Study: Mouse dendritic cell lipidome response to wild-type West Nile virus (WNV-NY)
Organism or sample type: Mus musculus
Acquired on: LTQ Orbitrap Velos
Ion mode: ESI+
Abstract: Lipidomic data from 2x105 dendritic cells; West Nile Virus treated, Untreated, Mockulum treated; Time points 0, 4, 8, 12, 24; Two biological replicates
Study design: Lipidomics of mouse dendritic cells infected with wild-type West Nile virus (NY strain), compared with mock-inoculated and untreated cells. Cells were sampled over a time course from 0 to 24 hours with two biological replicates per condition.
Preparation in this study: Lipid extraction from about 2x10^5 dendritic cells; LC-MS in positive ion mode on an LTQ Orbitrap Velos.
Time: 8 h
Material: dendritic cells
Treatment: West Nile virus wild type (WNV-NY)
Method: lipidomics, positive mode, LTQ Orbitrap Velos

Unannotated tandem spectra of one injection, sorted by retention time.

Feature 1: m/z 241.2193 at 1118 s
moz: [109.1456, 134.1795, 135.0814, 145.1689, 149.0364, 151.1847, 153.1299, 159.1780, 163.1847, 169.2059, 171.1206, 173.1721, 181.1725, 183.1497, 185.0737, 191.1359, 195.1637, 196.1489, 199.1860, 205.2351, 209.1692, 209.8193, 211.2500, 211.9780, 213.1951, 223.1588, 224.1349, 224.8386]
RelativeIntensity: [5, 2, 4, 4, 7, 2, 3, 5, 11, 2, 6, 9, 20, 7, 11, 30, 8, 5, 4, 17, 100, 3, 2, 1, 22, 76, 4, 2]

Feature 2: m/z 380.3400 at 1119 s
moz: [190.1020, 265.2471, 267.2881, 268.3358, 291.2850, 317.2754, 319.1459, 320.2802, 322.0274, 335.1830, 336.3454, 339.3225, 343.2126, 348.4049, 350.0874, 362.2805, 363.2892, 363.9803, 364.7472]
RelativeIntensity: [1, 2, 1, 1, 3, 2, 2, 1, 1, 41, 2, 3, 2, 2, 1, 14, 100, 5, 1]

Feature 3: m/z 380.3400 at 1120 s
moz: [168.1311, 229.7926, 239.0528, 240.9905, 247.2645, 268.1601, 271.1065, 277.1405, 278.7306, 281.0588, 295.1410, 298.8568, 309.3621, 320.2772, 321.8416, 323.2000, 325.0306, 335.1472, 336.1177, 339.1138, 345.2316, 348.3567, 350.2423, 352.2846, 353.2652, 362.2371, 363.2641, 364.0660]
RelativeIntensity: [1, 2, 1, 1, 3, 2, 2, 2, 1, 1, 1, 2, 2, 3, 1, 2, 2, 42, 3, 3, 4, 2, 3, 3, 2, 21, 100, 3]

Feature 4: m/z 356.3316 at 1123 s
moz: [103.0814, 152.0910, 176.0121, 177.1567, 227.1844, 249.0897, 255.9570, 267.0533, 267.9865, 268.9615, 286.0425, 293.2531, 296.1586, 298.2007, 300.3026, 311.2672, 313.3767, 314.1783, 314.8234, 315.9287, 320.2170, 326.0997, 328.2042, 338.1251, 339.2222, 340.2513, 342.3015, 347.7216]
RelativeIntensity: [4, 4, 5, 7, 47, 6, 27, 20, 41, 23, 11, 5, 9, 17, 6, 71, 60, 6, 10, 5, 16, 28, 4, 67, 100, 17, 6, 5]

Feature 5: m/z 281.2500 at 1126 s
moz: [85.1109, 111.1457, 121.1203, 123.1649, 125.1361, 133.0739, 141.1273, 149.1087, 151.1302, 153.1806, 161.0995, 163.1878, 167.1414, 169.2032, 183.1750, 189.1664, 193.2360, 199.1989, 207.1408, 211.1606, 221.1860, 225.0539, 235.2787, 245.1720, 246.2088, 263.1774, 264.1953, 265.7826]
RelativeIntensity: [3, 3, 4, 5, 2, 3, 6, 3, 6, 6, 2, 4, 1, 6, 5, 2, 1, 2, 2, 2, 2, 6, 11, 30, 2, 100, 5, 1]

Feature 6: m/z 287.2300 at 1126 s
moz: [97.0059, 98.9852, 111.0217, 125.0013, 160.9781, 162.9754, 177.0695, 222.9713, 224.9681, 244.2662, 245.2698, 269.1930]
RelativeIntensity: [3, 1, 2, 3, 4, 2, 100, 2, 5, 3, 2, 1]

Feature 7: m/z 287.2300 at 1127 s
moz: [99.1010, 143.1258, 159.1177, 161.0942, 176.9977, 178.1064, 181.1179, 187.1125, 189.1305, 197.1486, 213.0957, 217.1482, 223.0286, 224.1141, 225.0453, 226.0659, 227.2412, 231.1921, 241.1075, 243.1006, 244.1564, 245.2729, 251.3065, 255.1972, 259.2604, 265.7182, 269.2546, 270.2059]
RelativeIntensity: [3, 3, 4, 3, 100, 10, 3, 6, 6, 3, 5, 7, 6, 2, 6, 4, 11, 7, 3, 4, 7, 22, 2, 21, 13, 3, 64, 6]

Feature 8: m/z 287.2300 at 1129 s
moz: [98.9899, 124.9107, 165.0958, 171.0509, 175.2075, 177.0268, 178.0105, 185.0508, 187.0192, 197.1346, 203.0403, 213.2227, 215.0982, 217.1561, 219.2537, 223.0043, 226.1117, 227.2787, 229.1158, 231.1105, 241.1490, 243.2558, 245.2270, 249.1239, 255.2296, 259.2573, 269.2502, 270.1273]
RelativeIntensity: [2, 2, 2, 2, 3, 100, 3, 1, 5, 2, 2, 4, 1, 4, 2, 4, 2, 3, 2, 3, 7, 3, 12, 1, 11, 6, 48, 7]

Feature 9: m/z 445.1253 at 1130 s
moz: [243.2728, 305.1472, 315.2701, 325.3514, 333.1796, 341.1187, 381.4304, 382.2637, 387.2521, 389.2737, 399.4420, 402.0660, 409.4958, 413.2368, 427.4876, 429.0695, 429.9396, 436.3860, 437.3008]
RelativeIntensity: [2, 1, 1, 2, 1, 6, 2, 2, 3, 2, 1, 2, 2, 3, 17, 100, 2, 1, 1]

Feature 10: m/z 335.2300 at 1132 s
moz: [89.0909, 113.0895, 130.0918, 133.0247, 148.9551, 155.0722, 172.0773, 195.1693, 195.8935, 197.1993, 205.0701, 221.1705, 223.1633, 233.1246, 239.1489, 247.2869, 256.9735, 261.2144, 263.3131, 273.3274, 275.2365, 281.2913, 289.2314, 290.2374, 299.2093, 307.2758, 317.2234, 318.1891]
RelativeIntensity: [7, 10, 4, 5, 34, 4, 4, 35, 4, 3, 100, 3, 53, 6, 4, 3, 3, 9, 5, 4, 7, 4, 4, 4, 9, 8, 53, 5]

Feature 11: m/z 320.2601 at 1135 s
moz: [134.1367, 135.1386, 151.9778, 177.0610, 179.2017, 181.1217, 191.2209, 193.1703, 201.1192, 207.0621, 211.0385, 219.0570, 237.2470, 250.1678, 251.1411, 258.2141, 259.3168, 275.2812, 276.2144, 277.2000, 277.8550, 279.1840, 283.1999, 285.3100, 289.2264, 303.2976, 304.2220, 312.2266]
RelativeIntensity: [9, 5, 9, 7, 7, 7, 6, 13, 10, 6, 18, 7, 5, 5, 9, 10, 9, 22, 13, 10, 11, 6, 7, 6, 22, 100, 11, 16]

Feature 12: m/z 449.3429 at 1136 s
moz: [121.0340, 151.1103, 179.0910, 195.2496, 235.1451, 243.0043, 256.9089, 265.2332, 296.3564, 361.3033, 364.0858, 375.3291, 386.4308, 389.2866, 393.1684, 394.4009, 403.2874, 408.2764, 412.2947, 413.2289, 414.0241, 417.1676, 418.4332, 420.4901, 421.3394, 431.2343, 432.0586, 440.6609]
RelativeIntensity: [7, 6, 21, 7, 13, 89, 7, 7, 6, 17, 9, 9, 7, 15, 100, 12, 6, 12, 9, 7, 9, 10, 15, 9, 11, 94, 39, 11]

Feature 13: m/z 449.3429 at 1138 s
moz: [128.1186, 146.8129, 179.0642, 214.9691, 228.9476, 243.0317, 255.1096, 300.9457, 337.3156, 351.2655, 371.1952, 377.3878, 384.2691, 389.0842, 391.0261, 393.1721, 394.1002, 405.2933, 405.9995, 406.8527, 414.3541, 417.3650, 420.3976, 431.2386, 432.1741, 433.2179, 439.8293, 441.3972]
RelativeIntensity: [7, 7, 34, 7, 6, 87, 6, 6, 6, 8, 6, 15, 6, 7, 7, 100, 23, 15, 16, 7, 11, 10, 6, 98, 38, 9, 9, 23]

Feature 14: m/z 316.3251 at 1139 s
moz: [102.9922, 137.0576, 157.0787, 159.1609, 174.0934, 199.0403, 200.1220, 212.1964, 220.0814, 227.0334, 241.1297, 242.2084, 243.8986, 246.0200, 256.2848, 257.0127, 260.1929, 263.1527, 269.2705, 270.2884, 272.1981, 273.2295, 280.2826, 280.9916, 284.1767, 298.2364, 299.1162, 308.7098]
RelativeIntensity: [5, 4, 4, 6, 4, 4, 6, 4, 5, 5, 10, 25, 3, 4, 9, 11, 3, 9, 14, 8, 4, 16, 17, 4, 9, 100, 45, 5]

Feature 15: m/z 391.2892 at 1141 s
moz: [112.1434, 113.1119, 149.0087, 165.1229, 167.0070, 261.0925, 261.9605, 279.1180, 280.1615, 294.1705, 303.3466, 304.2346, 305.9776, 328.1742, 331.1074, 335.2650, 346.1024, 347.2600, 355.4122, 369.3467, 373.3441, 374.2563, 382.9508]
RelativeIntensity: [1, 30, 79, 1, 26, 18, 2, 100, 4, 2, 2, 3, 2, 2, 6, 1, 1, 1, 3, 2, 21, 7, 2]

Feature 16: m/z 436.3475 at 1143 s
moz: [127.0399, 198.0288, 214.0830, 261.1702, 265.1484, 273.0428, 289.2492, 307.2408, 322.9734, 324.1557, 324.9603, 351.0033, 354.3292, 376.3521, 378.2762, 390.3864, 391.2737, 391.9840, 395.0296, 400.3280, 401.3174, 404.3207, 409.1784, 414.7306, 418.2572, 419.3187, 427.3387, 428.2375]
RelativeIntensity: [2, 2, 2, 3, 3, 2, 2, 22, 4, 5, 7, 2, 2, 2, 2, 3, 100, 3, 3, 5, 4, 3, 2, 3, 14, 11, 4, 4]

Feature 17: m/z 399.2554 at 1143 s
moz: [95.0862, 98.9852, 101.0972, 113.8477, 115.0402, 116.9790, 121.1466, 125.0013, 128.1039, 143.0116, 158.0005, 199.0749, 201.8518, 209.1922, 211.2066, 213.0567, 234.1507, 243.1000, 255.1976, 273.2089, 297.1562, 299.1653, 302.8795, 309.2447, 316.9919, 324.2948, 327.2571]
RelativeIntensity: [4, 12, 16, 3, 5, 3, 3, 7, 3, 24, 3, 100, 3, 4, 4, 13, 3, 3, 14, 26, 3, 20, 3, 4, 3, 3, 9]

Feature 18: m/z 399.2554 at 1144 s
moz: [199.0475, 255.1956, 273.1871, 299.1590, 299.9866, 327.2889, 343.2671, 381.2762, 382.3830]
RelativeIntensity: [17, 4, 2, 100, 2, 17, 1, 13, 2]

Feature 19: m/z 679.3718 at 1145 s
moz: [184.0916, 284.1570, 473.5575, 484.2906, 489.1217, 491.1772, 497.4856, 507.4253, 552.1098, 566.3004, 583.5385, 594.1729, 594.9890, 602.7390, 607.5276, 621.4037, 623.2796, 627.0203, 634.8200, 647.6142, 649.0152, 651.6613, 652.4710, 658.9590, 659.7432, 661.1965, 662.3483, 670.7048]
RelativeIntensity: [12, 12, 13, 12, 18, 11, 16, 17, 13, 19, 14, 39, 18, 16, 36, 16, 13, 13, 11, 13, 11, 11, 14, 12, 15, 46, 100, 77]

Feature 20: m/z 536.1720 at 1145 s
moz: [145.9638, 149.0465, 167.0570, 191.7765, 221.0878, 223.0656, 225.0446, 239.0976, 281.0540, 299.0649, 321.0899, 326.9700, 341.0220, 344.9797, 355.0757, 359.0318, 405.8444, 415.0409, 449.2045]
RelativeIntensity: [2, 51, 27, 2, 7, 7, 9, 4, 35, 100, 2, 3, 6, 29, 4, 10, 3, 23, 10]

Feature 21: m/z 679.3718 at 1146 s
moz: [281.3348, 336.3541, 363.1765, 406.3043, 412.0869, 424.9461, 492.7170, 493.4803, 499.5027, 573.4926, 577.9437, 591.3219, 593.8851, 594.9608, 617.3851, 621.2723, 622.1207, 632.7020, 635.1285, 637.8144, 643.8811, 647.4575, 660.8525, 661.5366, 662.5342, 670.3781, 670.9907, 673.1255]
RelativeIntensity: [11, 9, 17, 12, 14, 16, 27, 12, 14, 18, 14, 15, 18, 13, 11, 43, 10, 26, 62, 12, 13, 16, 77, 100, 77, 10, 15, 42]

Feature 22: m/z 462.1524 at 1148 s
moz: [149.1830, 155.1343, 220.0643, 253.2329, 256.2625, 268.2137, 316.2903, 322.1892, 327.3633, 344.0837, 361.1851, 398.3566, 399.3530, 402.2810, 416.3907, 417.4235, 418.9236, 426.2122, 432.2823, 434.3801, 435.5121, 442.0629, 442.9394, 444.2121, 445.0920, 447.8161, 452.8889, 453.9680]
RelativeIntensity: [7, 4, 4, 4, 4, 8, 5, 4, 4, 4, 4, 4, 100, 10, 4, 40, 6, 5, 9, 5, 6, 5, 4, 36, 99, 5, 17, 10]

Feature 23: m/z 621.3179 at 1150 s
moz: [121.1020, 147.1186, 159.0822, 189.1656, 193.0438, 213.1656, 215.1454, 223.0541, 231.0811, 241.1969, 243.1767, 245.0010, 271.2088, 279.1174, 297.1243, 311.0199, 335.1809, 377.0935, 382.9240, 397.0575, 433.1587, 453.1278, 507.3350, 509.1905, 522.4655, 565.2563, 581.4377, 621.3163]
RelativeIntensity: [1, 3, 2, 1, 2, 3, 9, 9, 2, 2, 3, 2, 20, 17, 2, 1, 16, 3, 1, 1, 23, 11, 1, 28, 1, 3, 1, 100]

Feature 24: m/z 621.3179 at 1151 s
moz: [205.1394, 215.0790, 222.9693, 241.1468, 243.1483, 271.1910, 279.0399, 295.0596, 335.1932, 351.1158, 377.2130, 433.1249, 434.2289, 453.1948, 490.3719, 509.1851, 557.3824, 563.4725, 565.2343, 566.1732, 576.1491, 586.3411, 589.4980, 603.4609, 604.3759, 612.8727]
RelativeIntensity: [1, 4, 3, 8, 2, 13, 5, 2, 23, 1, 2, 20, 3, 3, 1, 44, 2, 2, 100, 3, 1, 2, 1, 3, 3, 1]

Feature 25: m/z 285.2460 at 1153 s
moz: [113.1463, 127.0005, 138.0835, 139.1810, 159.1384, 165.1798, 175.2134, 183.2341, 186.9908, 197.2130, 211.2636, 213.1149, 215.1906, 217.1816, 222.9914, 225.1419, 229.1719, 235.2712, 241.0832, 242.0253, 243.2542, 244.2993, 249.2752, 253.2130, 267.2186, 268.1725, 271.2397, 276.7122]
RelativeIntensity: [2, 2, 3, 2, 3, 2, 2, 2, 5, 4, 7, 2, 3, 3, 7, 13, 7, 7, 2, 2, 8, 2, 6, 100, 40, 4, 13, 3]

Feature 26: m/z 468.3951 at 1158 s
moz: [90.0148, 111.1185, 117.0928, 131.9932, 133.0872, 169.1953, 177.1135, 195.1241, 239.1507, 257.2490, 283.1771, 285.8592, 451.3678]
RelativeIntensity: [3, 4, 5, 3, 100, 5, 33, 5, 6, 8, 18, 4, 7]

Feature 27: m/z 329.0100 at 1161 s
moz: [98.9853, 174.9940, 176.9909, 195.0385, 229.1238, 251.0022, 252.9997, 268.2661]
RelativeIntensity: [100, 25, 13, 4, 2, 2, 4, 42]

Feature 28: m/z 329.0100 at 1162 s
moz: [99.0698, 142.9782, 171.1182, 174.9489, 176.9910, 187.1627, 199.1037, 215.0701, 227.2306, 229.1547, 245.1900, 250.9690, 252.0262, 252.9487, 268.2157, 269.2937, 273.0789, 283.1794, 301.2677, 311.1576]
RelativeIntensity: [1, 2, 1, 7, 5, 1, 1, 1, 2, 3, 1, 46, 3, 100, 46, 2, 1, 2, 3, 9]

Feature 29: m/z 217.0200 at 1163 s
moz: [97.1308, 121.8645, 143.1391, 147.0615, 155.1583, 157.0944, 158.0547, 161.1223, 171.0306, 173.0877, 176.0715, 185.1932, 189.0720, 197.1904, 199.1374]
RelativeIntensity: [18, 4, 9, 18, 53, 35, 21, 28, 16, 100, 36, 8, 32, 15, 75]

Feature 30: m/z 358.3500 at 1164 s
moz: [116.0540, 161.9013, 191.1087, 202.0660, 203.0269, 229.9749, 234.8142, 269.2527, 287.0072, 288.0055, 320.2596, 350.2133]
RelativeIntensity: [100, 9, 41, 7, 8, 44, 7, 11, 8, 13, 45, 7]
